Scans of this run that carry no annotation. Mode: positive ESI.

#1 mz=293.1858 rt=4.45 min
275.2014=1.00 | 160.1347=0.59 | 291.1944=0.39 | 273.2152=0.31 | 161.1359=0.22 | 276.1992=0.19 | 112.1185=0.17 | 291.2318=0.17 | 235.2059=0.16 | 203.1207=0.16 | 209.0898=0.15 | 273.1798=0.15 | 121.1025=0.15 | 179.0708=0.14

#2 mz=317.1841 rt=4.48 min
315.1908=1.00 | 299.1956=0.49 | 235.1044=0.23 | 279.2330=0.22 | 256.1653=0.20 | 111.1090=0.14 | 169.1273=0.14 | 279.1824=0.14 | 246.2365=0.13 | 95.0808=0.13 | 135.1225=0.13 | 169.0005=0.13 | 147.1163=0.12 | 161.1345=0.12

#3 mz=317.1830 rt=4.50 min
315.2238=1.00 | 299.2005=0.66 | 315.1910=0.32 | 300.2004=0.25 | 279.2337=0.25 | 277.1385=0.18 | 315.1464=0.16 | 240.2658=0.16 | 149.0658=0.16 | 225.8711=0.16 | 277.0921=0.16 | 199.1647=0.15 | 225.1599=0.15 | 229.1607=0.15

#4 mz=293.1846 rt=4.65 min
291.1930=1.00 | 160.1328=0.54 | 273.2119=0.14 | 141.1112=0.13 | 275.1996=0.10 | 207.1394=0.10 | 213.0910=0.09 | 158.9727=0.09 | 245.1875=0.09 | 127.0739=0.09 | 161.1395=0.09 | 239.1411=0.08 | 202.0900=0.08 | 239.1718=0.08

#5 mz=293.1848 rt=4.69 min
291.1920=1.00 | 275.1955=0.38 | 160.1358=0.26 | 277.2087=0.20 | 107.0421=0.11 | 119.0857=0.11 | 249.1805=0.09 | 273.2202=0.09 | 274.2274=0.09 | 165.0480=0.08 | 109.1035=0.08 | 145.0983=0.08 | 155.1170=0.08 | 160.0629=0.08

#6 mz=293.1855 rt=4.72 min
291.1931=1.00 | 275.1994=0.15 | 160.1326=0.15 | 273.2174=0.06 | 276.1994=0.05 | 142.1273=0.04 | 225.0793=0.04 | 251.0722=0.04

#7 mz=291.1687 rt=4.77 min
275.2004=1.00 | 160.1337=0.91 | 273.2184=0.37 | 227.1570=0.35 | 213.0852=0.29 | 98.0989=0.26 | 289.1277=0.26 | 174.1414=0.25 | 276.1936=0.24 | 205.0638=0.24 | 227.1000=0.23 | 213.1637=0.22 | 289.2370=0.22 | 145.0654=0.21

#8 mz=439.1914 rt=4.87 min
437.2303=1.00 | 436.2845=0.79 | 409.3127=0.76 | 229.0741=0.58 | 325.1645=0.56 | 114.1356=0.38 | 225.8928=0.38 | 308.1548=0.38 | 93.0760=0.37 | 151.1434=0.36 | 291.1883=0.36 | 167.1028=0.35 | 203.0482=0.34 | 155.1152=0.33

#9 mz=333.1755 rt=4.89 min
246.1584=1.00 | 287.1638=0.43 | 207.0991=0.43 | 206.1266=0.39 | 247.1620=0.19 | 315.1927=0.15 | 217.0809=0.13 | 313.1764=0.13 | 208.1011=0.12 | 229.0810=0.12 | 133.0639=0.11 | 173.0916=0.11 | 331.1890=0.11 | 165.0896=0.11

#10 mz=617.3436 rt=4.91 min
333.2034=1.00 | 331.1848=0.86 | 309.2012=0.69 | 334.2078=0.39 | 207.1006=0.39 | 287.1629=0.27 | 315.1918=0.27 | 246.1572=0.20 | 229.0790=0.19 | 332.1872=0.18 | 313.1749=0.15 | 217.0789=0.14 | 310.2059=0.10 | 206.1290=0.08

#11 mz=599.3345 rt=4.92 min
309.2043=1.00 | 310.2072=0.90 | 291.1920=0.76 | 313.1731=0.35 | 315.1942=0.27 | 207.0990=0.27 | 333.2036=0.25 | 314.1762=0.20 | 311.2080=0.19 | 292.1960=0.14 | 208.1010=0.10 | 333.2386=0.09 | 335.1880=0.09 | 149.0950=0.07

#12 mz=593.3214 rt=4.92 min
309.2039=1.00 | 207.0988=0.28 | 310.2064=0.17 | 149.0933=0.11 | 325.1719=0.06

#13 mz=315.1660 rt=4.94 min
236.1365=1.00 | 229.0777=0.89 | 313.1778=0.89 | 307.1634=0.78 | 277.1234=0.56 | 133.1024=0.50 | 267.2553=0.50 | 147.1197=0.47 | 181.0503=0.47 | 275.1395=0.47 | 234.1897=0.46 | 211.0590=0.44 | 247.0801=0.43 | 253.1114=0.43

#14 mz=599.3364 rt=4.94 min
291.1936=1.00 | 309.2030=0.58 | 310.2055=0.56 | 313.1741=0.42 | 207.1002=0.26 | 292.1984=0.19 | 208.1047=0.16 | 315.1905=0.15 | 314.1774=0.14 | 333.2023=0.14 | 311.2120=0.09 | 209.1026=0.07 | 293.2029=0.07 | 149.0985=0.06

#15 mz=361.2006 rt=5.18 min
359.2198=1.00 | 110.1124=0.16 | 141.1085=0.14 | 137.0954=0.12 | 232.1404=0.11 | 177.1360=0.11 | 259.1769=0.11 | 269.0593=0.11 | 341.1420=0.11 | 315.1546=0.11 | 225.0796=0.10 | 285.2100=0.10 | 359.1321=0.10 | 201.0476=0.10

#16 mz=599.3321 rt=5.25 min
309.2018=1.00 | 310.2065=0.66 | 313.1745=0.40 | 311.2080=0.27 | 315.1901=0.22 | 178.1228=0.12 | 596.2435=0.10 | 167.0683=0.10 | 139.0758=0.09 | 333.2220=0.09 | 179.0745=0.09 | 279.9514=0.08 | 314.1369=0.08 | 280.1546=0.08

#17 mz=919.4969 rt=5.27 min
633.3664=1.00 | 331.1673=0.82 | 325.1619=0.80 | 313.1741=0.70 | 475.2451=0.67 | 862.1618=0.67 | 677.9606=0.63 | 493.1921=0.61 | 639.4028=0.60 | 346.0881=0.59 | 644.1856=0.57 | 474.2231=0.56 | 681.8001=0.55 | 277.1088=0.53

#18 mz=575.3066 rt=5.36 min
291.1915=1.00 | 292.1931=0.15 | 179.0607=0.13 | 417.2578=0.10 | 313.1682=0.08 | 151.0716=0.07 | 193.0454=0.07 | 497.2844=0.07 | 305.1422=0.07 | 560.4062=0.07 | 179.0028=0.07 | 301.1786=0.07 | 399.1431=0.07 | 208.1031=0.06

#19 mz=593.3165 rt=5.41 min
309.2041=1.00 | 179.0681=0.64 | 310.2078=0.15 | 308.1591=0.05 | 325.1658=0.04 | 291.1916=0.04 | 180.0704=0.04

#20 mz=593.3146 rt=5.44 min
309.2033=1.00 | 179.0675=0.56 | 310.2082=0.21 | 180.0692=0.12 | 325.1643=0.10 | 307.1573=0.06 | 183.0306=0.06 | 576.3799=0.06 | 186.0595=0.04

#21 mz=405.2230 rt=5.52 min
403.2427=1.00 | 386.9530=0.60 | 371.2508=0.57 | 127.8868=0.56 | 328.2299=0.55 | 149.0313=0.53 | 403.1243=0.48 | 340.6715=0.46 | 254.1337=0.44 | 179.0627=0.44 | 220.9406=0.44 | 223.9790=0.42 | 227.0812=0.42 | 275.1217=0.42

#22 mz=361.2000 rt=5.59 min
359.2241=1.00 | 162.0197=0.49 | 105.1152=0.43 | 304.7842=0.42 | 105.0723=0.41 | 263.0839=0.41 | 149.1334=0.40 | 269.1247=0.39 | 247.0871=0.38 | 131.0932=0.37 | 320.9026=0.36 | 244.1339=0.34 | 319.1192=0.34 | 150.0291=0.32

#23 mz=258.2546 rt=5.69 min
256.2975=1.00 | 256.2651=0.61 | 241.2659=0.49 | 125.0625=0.42 | 239.1472=0.39 | 57.9448=0.38 | 128.9826=0.37 | 159.1122=0.37 | 160.9826=0.34 | 173.1017=0.34 | 198.9508=0.34 | 240.2740=0.34 | 141.9605=0.33 | 182.0745=0.33

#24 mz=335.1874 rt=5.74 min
247.1305=1.00 | 207.0977=0.60 | 317.2090=0.22 | 248.1335=0.13 | 318.2134=0.12 | 208.1048=0.09 | 333.2018=0.08 | 277.2115=0.08 | 189.1247=0.08 | 258.2742=0.07 | 175.1088=0.07 | 206.1325=0.07 | 251.1006=0.07 | 318.2628=0.07

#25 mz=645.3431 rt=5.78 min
335.2180=1.00 | 247.1301=0.19 | 317.2050=0.19 | 207.1033=0.18 | 333.1699=0.18 | 175.1071=0.14 | 191.1175=0.11 | 315.0406=0.10 | 257.1497=0.10 | 297.1034=0.10 | 612.4402=0.09 | 485.1646=0.09 | 341.1931=0.09 | 166.0949=0.08

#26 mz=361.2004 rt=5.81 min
159.1277=1.00 | 230.1320=0.92 | 317.2135=0.89 | 359.2315=0.86 | 236.1020=0.84 | 356.9225=0.81 | 307.2491=0.79 | 305.2155=0.75 | 359.0813=0.73 | 218.0628=0.71 | 263.0906=0.71 | 281.2287=0.71 | 292.3283=0.71 | 319.1942=0.71

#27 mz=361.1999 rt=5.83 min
359.1522=1.00 | 245.1423=0.77 | 322.1729=0.67 | 137.1001=0.65 | 226.9581=0.63 | 158.9619=0.57 | 138.1295=0.55 | 214.1749=0.54 | 251.8739=0.54 | 359.2191=0.54 | 240.1950=0.51 | 253.1893=0.51 | 111.0289=0.50 | 238.0319=0.49

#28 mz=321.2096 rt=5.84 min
207.1009=1.00 | 290.1139=0.47 | 125.0983=0.45 | 278.1269=0.43 | 153.8998=0.41 | 259.2026=0.41 | 236.9188=0.39 | 277.2145=0.39 | 282.2371=0.37 | 107.0822=0.35 | 242.1966=0.33 | 181.0988=0.32 | 263.2324=0.32 | 275.2063=0.31

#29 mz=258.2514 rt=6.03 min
256.3012=1.00 | 147.1200=0.15 | 199.0782=0.14 | 256.2640=0.13 | 188.9306=0.12 | 238.2831=0.12 | 242.9966=0.11 | 71.9746=0.11 | 134.1008=0.11 | 215.0925=0.11 | 54.9688=0.11 | 173.0566=0.10 | 133.1025=0.10 | 195.1321=0.10

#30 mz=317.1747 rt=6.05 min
315.2239=1.00 | 97.0416=0.22 | 238.1179=0.22 | 315.1063=0.22 | 245.2431=0.20 | 184.1425=0.19 | 191.0183=0.18 | 178.9359=0.16 | 284.1025=0.16 | 242.2131=0.15 | 278.1039=0.15 | 264.2473=0.14 | 149.0941=0.14 | 193.1529=0.14

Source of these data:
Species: Cyanobacteria
Instrument: maXis
Preparation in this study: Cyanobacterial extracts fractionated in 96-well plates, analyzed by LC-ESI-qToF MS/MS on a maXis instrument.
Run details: method: LC-ESI-qToF MS/MS, maXis
Dataset: Cyanobacteria
MassIVE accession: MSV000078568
